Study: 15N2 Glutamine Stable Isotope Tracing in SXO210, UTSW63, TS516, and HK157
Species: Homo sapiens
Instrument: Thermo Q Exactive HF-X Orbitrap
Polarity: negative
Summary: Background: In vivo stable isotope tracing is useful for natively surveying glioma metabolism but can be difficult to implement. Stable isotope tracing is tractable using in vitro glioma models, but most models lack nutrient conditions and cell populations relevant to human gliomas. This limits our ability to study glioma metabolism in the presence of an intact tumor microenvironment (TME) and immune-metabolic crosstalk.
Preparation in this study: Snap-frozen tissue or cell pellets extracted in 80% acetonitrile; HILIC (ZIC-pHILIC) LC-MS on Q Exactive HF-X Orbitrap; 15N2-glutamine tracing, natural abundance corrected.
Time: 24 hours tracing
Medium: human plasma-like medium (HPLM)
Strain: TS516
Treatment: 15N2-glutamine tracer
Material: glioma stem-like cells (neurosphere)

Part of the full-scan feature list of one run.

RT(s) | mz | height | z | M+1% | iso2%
568 | 321.027 | 4.3e4 | - | - | -
568 | 351.038 | 3.5e4 | - | - | -
570 | 132.986 | 3.5e5 | - | - | -
570 | 385.111 | 6.2e4 | - | - | -
570 | 158.989 | 5.9e4 | - | - | -
570 | 339.927 | 4.8e4 | - | - | -
570 | 333.033 | 4.5e4 | - | - | -
570 | 92.928 | 3.6e4 | - | - | -
570 | 101.079 | 3.6e4 | - | - | -
570 | 196.013 | 3.5e4 | - | - | -
571 | 178.934 | 3.8e4 | - | - | -
571 | 73.041 | 3.8e4 | - | - | -
572 | 235.991 | 2.8e5 | - | - | -
572 | 154.996 | 1.2e5 | - | - | -
572 | 252.973 | 1.0e5 | - | - | -
572 | 321.063 | 8.3e4 | - | - | -
572 | 171.139 | 5.2e4 | - | - | -
572 | 170.970 | 5.0e4 | - | - | -
572 | 209.030 | 3.9e4 | - | - | -
573 | 314.965 | 4.1e5 | - | - | -
573 | 199.969 | 1.0e5 | - | - | -
573 | 313.969 | 9.3e4 | - | - | -
573 | 237.987 | 5.2e4 | - | - | -
573 | 80.012 | 4.2e4 | - | - | -
573 | 315.964 | 3.8e4 | - | - | -
573 | 85.999 | 3.7e4 | - | - | -
573 | 73.018 | 3.7e4 | - | - | -
573 | 755.075 | 3.5e4 | - | - | -
573 | 110.025 | 3.5e4 | - | - | -
574 | 133.043 | 4.1e5 | - | - | -
574 | 71.014 | 2.7e5 | - | - | -
574 | 257.924 | 9.1e4 | - | - | -
574 | 706.989 | 6.1e4 | - | - | -
574 | 377.033 | 5.6e4 | - | - | -
574 | 133.024 | 5.3e4 | - | - | -
574 | 392.942 | 4.6e4 | - | - | -
574 | 186.998 | 4.6e4 | - | - | -
575 | 124.999 | 5.8e5 | - | - | -
575 | 587.029 | 4.6e5 | 1 | 20 | -
575 | 603.004 | 2.3e5 | 1 | 17 | -
575 | 241.012 | 1.3e5 | - | - | -
575 | 133.018 | 1.2e5 | - | - | -
575 | 624.985 | 1.2e5 | - | - | -
575 | 282.020 | 5.3e4 | - | - | -
575 | 722.963 | 4.3e4 | - | - | -
575 | 691.015 | 4.2e4 | - | - | -
575 | 640.960 | 4.1e4 | - | - | -
577 | 210.007 | 4.1e5 | - | - | -
577 | 609.011 | 1.2e5 | - | - | -
577 | 400.006 | 7.3e4 | - | - | -
577 | 116.959 | 5.6e4 | - | - | -
577 | 482.009 | 4.5e4 | - | - | -
577 | 466.035 | 3.9e4 | - | - | -
577 | 141.048 | 3.9e4 | - | - | -
577 | 203.067 | 3.9e4 | - | - | -
577 | 319.043 | 3.8e4 | - | - | -
577 | 685.007 | 3.8e4 | - | - | -
577 | 291.083 | 3.7e4 | - | - | -
578 | 384.032 | 1.6e5 | - | - | -
578 | 536.069 | 4.6e4 | - | - | -
578 | 152.986 | 4.4e4 | - | - | -
578 | 194.997 | 4.1e4 | - | - | -
579 | 168.985 | 9.4e4 | - | - | -
579 | 96.977 | 4.7e4 | - | - | -
579 | 182.997 | 4.6e4 | - | - | -
579 | 101.042 | 3.5e4 | - | - | -
580 | 116.928 | 1.8e5 | - | - | -
580 | 139.999 | 1.3e5 | - | - | -
581 | 156.991 | 6.7e5 | - | - | -
581 | 124.999 | 6.1e5 | - | - | -
581 | 235.953 | 1.3e5 | - | - | -
584 | 143.991 | 4.0e4 | - | - | -
584 | 280.903 | 3.8e4 | - | - | -
585 | 262.955 | 2.2e5 | - | - | -
585 | 116.928 | 2.1e5 | - | - | -
585 | 275.088 | 7.8e4 | - | - | -
585 | 384.830 | 6.0e4 | - | - | -
586 | 362.906 | 5.7e4 | - | - | -
586 | 140.986 | 4.8e4 | - | - | -
586 | 276.943 | 3.8e4 | - | - | -
587 | 276.931 | 7.9e4 | - | - | -
587 | 292.946 | 4.5e4 | - | - | -
587 | 378.880 | 3.8e4 | - | - | -
588 | 174.954 | 1.6e5 | - | - | -
590 | 152.986 | 8.1e4 | - | - | -
590 | 418.901 | 4.7e4 | - | - | -
590 | 141.048 | 4.5e4 | - | - | -
590 | 173.000 | 3.7e4 | - | - | -
590 | 155.037 | 3.6e4 | - | - | -
591 | 168.993 | 5.2e4 | - | - | -
592 | 175.036 | 9.8e4 | - | - | -
592 | 168.985 | 8.1e4 | - | - | -
594 | 135.031 | 5.6e4 | - | - | -
594 | 204.005 | 4.9e4 | - | - | -
595 | 338.066 | 1.5e5 | - | - | -
595 | 204.913 | 8.4e4 | - | - | -
595 | 140.986 | 4.9e4 | - | - | -
595 | 101.042 | 3.5e4 | - | - | -
597 | 174.040 | 1.2e5 | - | - | -
597 | 146.046 | 9.7e4 | - | - | -
597 | 141.020 | 4.8e4 | - | - | -
598 | 305.068 | 3.4e5 | 2 | 28 | -
598 | 671.083 | 8.0e4 | - | - | -
598 | 693.065 | 7.0e4 | - | - | -
599 | 611.145 | 7.1e5 | 1 | 21 | 10
599 | 208.934 | 7.1e5 | - | - | -
599 | 633.127 | 2.0e5 | 1 | 26 | -
599 | 649.101 | 8.7e4 | 1 | 20 | -
599 | 677.090 | 5.7e4 | - | - | -
599 | 272.089 | 3.8e4 | - | - | -
600 | 505.988 | 2.4e5 | 1 | 13 | -
600 | 655.109 | 9.2e4 | - | - | -
600 | 288.909 | 6.1e4 | - | - | -
600 | 527.970 | 6.1e4 | - | - | -
600 | 587.979 | 4.6e4 | - | - | -
600 | 224.853 | 4.4e4 | - | - | -
601 | 402.995 | 4.0e5 | - | - | -
601 | 241.980 | 7.4e4 | - | - | -
601 | 286.973 | 7.0e4 | - | - | -
601 | 238.910 | 4.7e4 | - | - | -
602 | 210.931 | 2.6e5 | - | - | -
602 | 424.977 | 6.8e4 | - | - | -
602 | 145.062 | 4.6e4 | - | - | -
604 | 236.023 | 1.3e5 | - | - | -
604 | 286.912 | 1.3e5 | - | - | -
604 | 209.934 | 7.4e4 | - | - | -
604 | 263.475 | 4.9e4 | - | - | -
605 | 116.928 | 3.2e5 | - | - | -
605 | 157.999 | 1.4e5 | - | - | -
605 | 220.887 | 1.1e5 | - | - | -
605 | 384.960 | 5.8e4 | - | - | -
605 | 403.998 | 4.2e4 | - | - | -
606 | 156.991 | 7.1e5 | - | - | -
606 | 110.940 | 5.9e4 | - | - | -
606 | 242.052 | 5.4e4 | - | - | -
606 | 174.962 | 4.5e4 | - | - | -
606 | 538.860 | 3.9e4 | - | - | -
607 | 154.947 | 6.8e5 | - | - | -
607 | 254.961 | 9.1e4 | - | - | -
608 | 156.944 | 5.6e4 | - | - | -
608 | 426.961 | 3.9e4 | - | - | -
608 | 374.920 | 3.8e4 | - | - | -
610 | 217.029 | 2.5e5 | - | - | -
610 | 588.075 | 9.2e4 | - | - | -
610 | 318.921 | 7.5e4 | - | - | -
610 | 127.001 | 3.5e4 | - | - | -
610 | 248.057 | 3.4e4 | - | - | -
611 | 169.030 | 9.3e4 | - | - | -
611 | 385.112 | 5.5e4 | - | - | -
611 | 168.993 | 5.5e4 | - | - | -
611 | 141.048 | 4.3e4 | - | - | -
611 | 384.989 | 3.7e4 | - | - | -
611 | 173.000 | 3.5e4 | - | - | -
612 | 402.011 | 8.1e4 | - | - | -
612 | 360.932 | 5.7e4 | - | - | -
612 | 119.059 | 4.4e4 | - | - | -
612 | 371.880 | 3.5e4 | - | - | -
613 | 116.972 | 2.1e5 | - | - | -
613 | 168.985 | 6.8e4 | - | - | -
613 | 368.919 | 6.5e4 | - | - | -
613 | 384.828 | 4.4e4 | - | - | -
613 | 456.857 | 4.4e4 | - | - | -
613 | 172.953 | 4.0e4 | - | - | -
613 | 211.931 | 3.7e4 | - | - | -
613 | 314.928 | 3.5e4 | - | - | -
614 | 232.924 | 3.8e5 | - | - | -
614 | 181.000 | 1.8e5 | - | - | -
614 | 96.977 | 4.9e4 | - | - | -
614 | 176.983 | 4.1e4 | - | - | -
615 | 168.981 | 2.3e5 | - | - | -
615 | 204.970 | 1.4e5 | - | - | -
615 | 313.931 | 6.5e4 | - | - | -
615 | 140.986 | 5.1e4 | - | - | -
615 | 119.011 | 4.3e4 | - | - | -
615 | 101.042 | 3.5e4 | - | - | -
617 | 166.054 | 2.6e5 | - | - | -
617 | 220.944 | 2.4e5 | - | - | -
617 | 232.979 | 2.4e5 | - | - | -
617 | 246.981 | 1.7e5 | - | - | -
617 | 225.005 | 1.4e5 | - | - | -
617 | 100.985 | 1.4e5 | - | - | -
617 | 302.947 | 1.2e5 | - | - | -
617 | 286.916 | 7.1e4 | - | - | -
617 | 384.893 | 5.6e4 | - | - | -
617 | 234.921 | 4.6e4 | - | - | -
617 | 73.018 | 3.4e4 | - | - | -
617 | 400.924 | 3.4e4 | - | - | -
618 | 173.957 | 2.6e5 | - | - | -
618 | 328.984 | 7.0e4 | - | - | -
619 | 96.969 | 5.4e5 | - | - | -
619 | 204.989 | 9.5e4 | - | - | -
619 | 216.036 | 5.0e4 | - | - | -
621 | 96.960 | 5.2e5 | - | - | -
621 | 149.009 | 1.0e5 | - | - | -
621 | 236.105 | 3.7e4 | - | - | -
621 | 385.003 | 3.4e4 | - | - | -
622 | 325.065 | 6.3e5 | 1 | 11 | -
622 | 341.039 | 2.8e5 | 1 | 11 | -
622 | 347.047 | 2.1e5 | - | - | -
622 | 363.021 | 2.0e5 | 1 | 13 | -
622 | 158.009 | 8.2e4 | - | - | -
622 | 445.024 | 7.9e4 | - | - | -
622 | 168.993 | 5.1e4 | - | - | -
622 | 378.995 | 4.8e4 | - | - | -
624 | 210.972 | 2.3e5 | - | - | -
624 | 429.050 | 5.2e4 | - | - | -
624 | 460.998 | 4.1e4 | - | - | -
625 | 98.956 | 1.8e5 | - | - | -
625 | 146.046 | 1.6e5 | - | - | -
625 | 132.995 | 5.6e4 | - | - | -
625 | 385.114 | 4.8e4 | - | - | -
625 | 155.046 | 4.2e4 | - | - | -
625 | 348.916 | 4.0e4 | - | - | -
625 | 141.020 | 3.9e4 | - | - | -
625 | 304.080 | 3.7e4 | - | - | -
625 | 200.965 | 3.5e4 | - | - | -
626 | 261.073 | 5.0e5 | 1 | 9 | -
626 | 247.057 | 3.9e5 | 1 | 10 | -
626 | 96.009 | 2.3e5 | - | - | -
626 | 287.953 | 2.3e5 | - | - | -
626 | 366.927 | 1.7e5 | 1 | 19 | -
626 | 423.033 | 1.3e5 | - | - | -
626 | 270.939 | 1.2e5 | - | - | -
626 | 445.015 | 9.5e4 | - | - | -
626 | 226.035 | 9.0e4 | - | - | -
626 | 169.031 | 8.8e4 | - | - | -
626 | 460.989 | 8.0e4 | - | - | -
626 | 113.035 | 6.7e4 | - | - | -
626 | 290.946 | 6.0e4 | - | - | -
626 | 139.007 | 5.9e4 | - | - | -
626 | 335.902 | 5.4e4 | - | - | -
626 | 209.976 | 5.4e4 | - | - | -
626 | 176.994 | 5.0e4 | - | - | -
626 | 482.970 | 5.0e4 | - | - | -
626 | 102.056 | 4.9e4 | - | - | -
626 | 241.083 | 4.7e4 | - | - | -
626 | 439.006 | 4.3e4 | - | - | -
626 | 504.953 | 4.2e4 | - | - | -
626 | 168.995 | 4.0e4 | - | - | -
627 | 191.019 | 3.8e5 | 1 | 8 | -
627 | 137.003 | 2.5e5 | - | - | -
627 | 198.954 | 1.1e5 | - | - | -
627 | 289.949 | 1.1e5 | - | - | -
627 | 403.009 | 9.5e4 | - | - | -
627 | 604.070 | 8.5e4 | - | - | -
627 | 384.833 | 6.3e4 | - | - | -
627 | 236.988 | 6.0e4 | - | - | -
627 | 330.863 | 5.4e4 | - | - | -
627 | 240.937 | 4.7e4 | - | - | -
627 | 154.918 | 4.6e4 | - | - | -
627 | 314.890 | 4.5e4 | - | - | -
627 | 203.067 | 4.4e4 | - | - | -
627 | 297.153 | 4.1e4 | - | - | -
627 | 313.053 | 3.8e4 | - | - | -
627 | 282.033 | 3.8e4 | - | - | -
627 | 137.035 | 3.4e4 | - | - | -
628 | 118.942 | 6.4e5 | - | - | -
628 | 135.945 | 4.6e5 | - | - | -
628 | 200.945 | 4.0e5 | - | - | -
628 | 232.883 | 3.8e5 | - | - | -
628 | 276.847 | 3.2e5 | - | - | -
628 | 216.919 | 2.6e5 | - | - | -
628 | 260.873 | 2.4e5 | - | - | -
628 | 354.061 | 2.3e5 | 1 | 13 | -
628 | 134.916 | 2.3e5 | - | - | -
628 | 270.925 | 2.1e5 | - | - | -
628 | 238.891 | 1.9e5 | - | - | -
628 | 218.944 | 1.9e5 | - | - | -
628 | 254.865 | 1.8e5 | - | - | -
628 | 178.963 | 1.5e5 | - | - | -
628 | 292.821 | 1.4e5 | - | - | -
628 | 98.964 | 1.2e5 | - | - | -
628 | 97.959 | 1.2e5 | - | - | -
628 | 312.894 | 1.1e5 | - | - | -
628 | 79.957 | 9.3e4 | - | - | -
628 | 218.905 | 8.8e4 | - | - | -
628 | 374.814 | 8.6e4 | - | - | -
628 | 253.914 | 8.5e4 | - | - | -
628 | 327.015 | 8.0e4 | - | - | -
628 | 434.752 | 6.9e4 | - | - | -
628 | 430.863 | 6.6e4 | - | - | -
628 | 342.876 | 6.0e4 | - | - | -
628 | 396.797 | 5.9e4 | - | - | -
628 | 367.105 | 5.5e4 | - | - | -
628 | 339.200 | 4.1e4 | - | - | -
628 | 278.911 | 4.0e4 | - | - | -
628 | 446.838 | 3.9e4 | - | - | -
628 | 294.993 | 3.6e4 | - | - | -
629 | 315.041 | 6.5e5 | 1 | 14 | -
629 | 343.995 | 4.7e5 | 1 | 10 | -
629 | 200.986 | 2.0e5 | - | - | -
629 | 265.148 | 1.7e5 | - | - | -
629 | 137.940 | 1.6e5 | - | - | -
629 | 358.850 | 1.1e5 | - | - | -
629 | 282.948 | 1.0e5 | - | - | -
629 | 254.991 | 7.5e4 | - | - | -
629 | 374.824 | 7.4e4 | - | - | -
629 | 210.008 | 7.2e4 | - | - | -
629 | 418.778 | 5.8e4 | - | - | -
629 | 224.853 | 5.5e4 | - | - | -
629 | 232.893 | 5.5e4 | - | - | -
629 | 256.911 | 5.3e4 | - | - | -
629 | 300.892 | 4.8e4 | - | - | -
629 | 358.840 | 4.6e4 | - | - | -
629 | 360.011 | 4.5e4 | - | - | -
629 | 338.914 | 4.2e4 | - | - | -
631 | 361.007 | 1.5e5 | - | - | -
631 | 168.986 | 1.5e5 | - | - | -
631 | 325.184 | 1.4e5 | - | - | -
631 | 298.922 | 1.3e5 | - | - | -
631 | 273.883 | 6.0e4 | - | - | -
631 | 271.057 | 5.9e4 | - | - | -
631 | 116.983 | 5.0e4 | - | - | -
631 | 333.971 | 4.7e4 | - | - | -
631 | 365.930 | 4.6e4 | - | - | -
631 | 251.032 | 4.5e4 | - | - | -
631 | 396.865 | 4.4e4 | - | - | -
631 | 171.041 | 3.7e4 | - | - | -
632 | 138.970 | 3.1e5 | - | - | -
632 | 289.067 | 1.2e5 | - | - | -
632 | 187.026 | 1.0e5 | - | - | -
632 | 322.883 | 4.0e4 | - | - | -
633 | 96.969 | 4.8e5 | - | - | -
633 | 213.989 | 4.6e4 | - | - | -
634 | 208.934 | 5.7e5 | - | - | -
634 | 210.931 | 2.4e5 | - | - | -
634 | 160.015 | 1.3e5 | - | - | -
634 | 168.949 | 8.0e4 | - | - | -
635 | 116.928 | 5.4e5 | - | - | -
635 | 168.993 | 4.6e4 | - | - | -
636 | 340.924 | 1.3e5 | - | - | -
636 | 209.934 | 5.6e4 | - | - | -
636 | 141.020 | 3.8e4 | - | - | -
636 | 318.864 | 3.7e4 | - | - | -
636 | 378.880 | 3.6e4 | - | - | -
638 | 96.970 | 5.1e5 | - | - | -
638 | 174.954 | 1.8e5 | - | - | -
638 | 384.828 | 4.7e4 | - | - | -
639 | 124.999 | 5.9e5 | - | - | -
639 | 310.902 | 5.7e4 | - | - | -
639 | 242.052 | 5.7e4 | - | - | -
639 | 153.981 | 4.1e4 | - | - | -
639 | 172.915 | 4.0e4 | - | - | -
640 | 116.928 | 6.0e5 | - | - | -
640 | 262.955 | 2.3e5 | - | - | -
640 | 298.931 | 5.2e4 | - | - | -
640 | 73.018 | 3.6e4 | - | - | -
640 | 180.005 | 3.4e4 | - | - | -
641 | 302.890 | 8.7e4 | - | - | -
641 | 178.972 | 7.8e4 | - | - | -
641 | 155.947 | 6.3e4 | - | - | -
642 | 217.029 | 2.7e5 | - | - | -
642 | 204.970 | 1.5e5 | - | - | -
642 | 204.913 | 1.0e5 | - | - | -
642 | 158.970 | 9.6e4 | - | - | -
642 | 144.975 | 7.0e4 | - | - | -
642 | 362.906 | 4.9e4 | - | - | -
642 | 119.059 | 4.8e4 | - | - | -
642 | 172.953 | 3.6e4 | - | - | -
642 | 233.978 | 3.4e4 | - | - | -
642 | 342.882 | 3.4e4 | - | - | -
644 | 232.924 | 4.2e5 | - | - | -
644 | 233.924 | 6.8e4 | - | - | -
644 | 174.962 | 4.6e4 | - | - | -
644 | 127.001 | 3.6e4 | - | - | -
645 | 156.944 | 4.9e4 | - | - | -
645 | 339.927 | 4.1e4 | - | - | -
646 | 185.010 | 6.6e5 | - | - | -
646 | 116.972 | 1.9e5 | - | - | -
646 | 286.973 | 7.6e4 | - | - | -
646 | 442.017 | 7.0e4 | - | - | -
647 | 232.979 | 2.6e5 | - | - | -
647 | 286.912 | 1.4e5 | - | - | -
647 | 280.957 | 5.4e4 | - | - | -
648 | 181.009 | 3.2e5 | - | - | -
648 | 173.957 | 2.6e5 | - | - | -
648 | 132.923 | 7.8e4 | - | - | -
649 | 368.919 | 5.4e4 | - | - | -
649 | 180.952 | 5.0e4 | - | - | -
649 | 270.942 | 4.4e4 | - | - | -
649 | 234.921 | 4.3e4 | - | - | -
649 | 173.000 | 4.1e4 | - | - | -
649 | 238.910 | 3.4e4 | - | - | -
651 | 235.953 | 1.3e5 | - | - | -
652 | 440.883 | 3.9e4 | - | - | -
652 | 442.935 | 3.4e4 | - | - | -
654 | 181.015 | 1.2e5 | - | - | -
654 | 318.921 | 8.8e4 | - | - | -
654 | 328.984 | 8.5e4 | - | - | -
654 | 482.961 | 6.1e4 | - | - | -
654 | 96.977 | 4.5e4 | - | - | -
654 | 374.920 | 3.9e4 | - | - | -
655 | 246.981 | 2.1e5 | - | - | -
655 | 286.916 | 8.5e4 | - | - | -
655 | 292.891 | 8.2e4 | - | - | -
655 | 433.015 | 3.7e4 | - | - | -
656 | 154.947 | 6.9e5 | - | - | -
656 | 236.918 | 1.0e5 | - | - | -
656 | 288.909 | 5.5e4 | - | - | -
658 | 216.036 | 5.9e4 | - | - | -
